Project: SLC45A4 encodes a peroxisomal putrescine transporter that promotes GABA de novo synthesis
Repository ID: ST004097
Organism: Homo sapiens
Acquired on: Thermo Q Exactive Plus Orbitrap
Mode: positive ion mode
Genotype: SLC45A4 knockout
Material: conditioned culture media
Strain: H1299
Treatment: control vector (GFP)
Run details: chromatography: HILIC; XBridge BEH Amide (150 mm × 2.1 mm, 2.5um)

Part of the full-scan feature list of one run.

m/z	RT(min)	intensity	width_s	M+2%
332.150	9.54	3.3e5	191	-
142.939	9.57	1.2e6	11	-
262.888	9.57	6.9e5	9	-
257.933	9.57	4.8e5	10	-
379.253	9.57	3.5e5	61	-
277.128	9.57	3.0e5	392	-
183.965	9.58	3.5e5	11	-
384.208	9.80	2.7e5	340	-
383.204	9.86	1.4e6	341	-
337.105	9.86	2.6e5	338	-
261.110	9.86	2.7e5	347	-
365.136	9.89	2.6e5	341	-
241.031	10.12	4.1e5	27	-
181.139	10.80	2.6e7	26	-
175.119	10.80	3.2e6	26	-
180.136	10.80	1.1e6	26	-
203.121	10.80	8.6e5	31	-
182.136	10.84	3.7e5	22	-
134.131	10.89	5.4e5	32	-
117.104	10.89	5.4e5	23	-
132.115	10.89	2.2e6	34	-
74.079	10.89	4.9e5	34	-
135.114	10.90	5.4e6	35	-
151.109	10.90	3.5e5	35	-
127.098	10.92	2.6e5	34	-
130.098	10.96	6.3e5	36	-
419.276	10.96	3.9e5	179	-
117.104	11.13	3.8e5	1	-
117.104	11.16	3.7e5	15	-
139.135	11.25	1.4e6	37	-
122.109	11.26	5.2e5	37	-
138.114	11.27	4.4e5	37	-
130.087	11.55	3.1e5	52	-
147.113	11.59	9.3e5	31	-
84.081	11.64	2.3e5	57	-
181.994	12.21	3.5e5	349	-
176.140	12.77	2.6e5	165	-
146.165	12.90	4.6e5	30	-
202.084	13.60	3.7e5	692	-
162.907	14.45	3.5e5	359	-
419.276	15.45	2.7e5	105	-
128.954	15.58	4.1e5	101	-
165.051	15.62	8.6e5	30	-
176.140	15.64	4.0e5	25	-
146.165	15.65	6.6e5	14	-
314.181	15.65	2.9e5	94	-
209.102	15.65	4.7e5	150	-
257.100	15.65	3.9e5	357	-
106.087	15.66	4.3e5	332	-
226.129	15.68	2.8e5	159	-
270.155	15.69	3.8e5	46	-
182.103	15.69	3.1e5	143	-
119.090	15.69	5.1e5	194	-
245.150	15.69	3.2e5	47	-
252.144	15.70	3.6e5	147	-
130.061	15.71	6.5e5	61	-
133.097	15.71	3.3e5	151	-
118.087	15.72	8.9e6	347	-
74.097	15.73	9.6e5	714	-
343.145	15.74	2.8e5	14	-
181.139	15.74	2.6e5	49	-
112.051	15.75	8.9e5	636	-
139.050	15.75	3.8e5	152	-
142.948	15.77	4.4e5	134	-
208.044	15.78	4.2e5	41	-
89.035	15.79	1.1e6	54	-
116.071	15.79	4.1e5	145	-
104.071	15.80	8.3e5	148	-
186.062	15.81	3.9e5	28	-
136.062	15.81	2.6e5	546	-
144.041	15.82	4.6e5	72	-
134.081	15.84	4.3e5	95	-
87.045	15.84	3.3e5	331	-
148.097	15.87	2.8e5	164	-
122.082	15.89	1.9e6	155	-
156.077	15.89	4.0e5	59	-
188.128	15.90	2.8e5	161	-
144.982	16.02	5.1e5	199	-
88.051	16.10	2.2e6	601	-
312.254	16.16	7.1e5	239	-
156.041	16.16	5.5e5	155	-
217.108	16.17	3.6e5	172	-
327.142	16.34	4.7e5	136	-
89.060	16.42	2.5e5	618	-
340.249	16.52	2.9e5	156	-
132.102	16.69	2.9e5	314	-
175.097	16.80	2.8e5	336	-
166.108	16.80	3.6e5	320	-
151.097	16.99	2.8e6	718	-
88.076	16.99	5.6e5	524	-
300.202	17.07	9.3e5	608	-
210.134	17.08	2.8e5	379	-
168.123	17.25	1.4e6	617	-
196.126	17.25	2.9e5	717	-
344.228	17.37	6.5e5	540	-
388.255	17.37	4.0e5	405	-
432.281	17.70	2.4e5	383	-
212.150	17.80	7.3e5	714	-
228.196	17.83	3.4e5	31	-
239.128	17.85	5.8e5	152	-
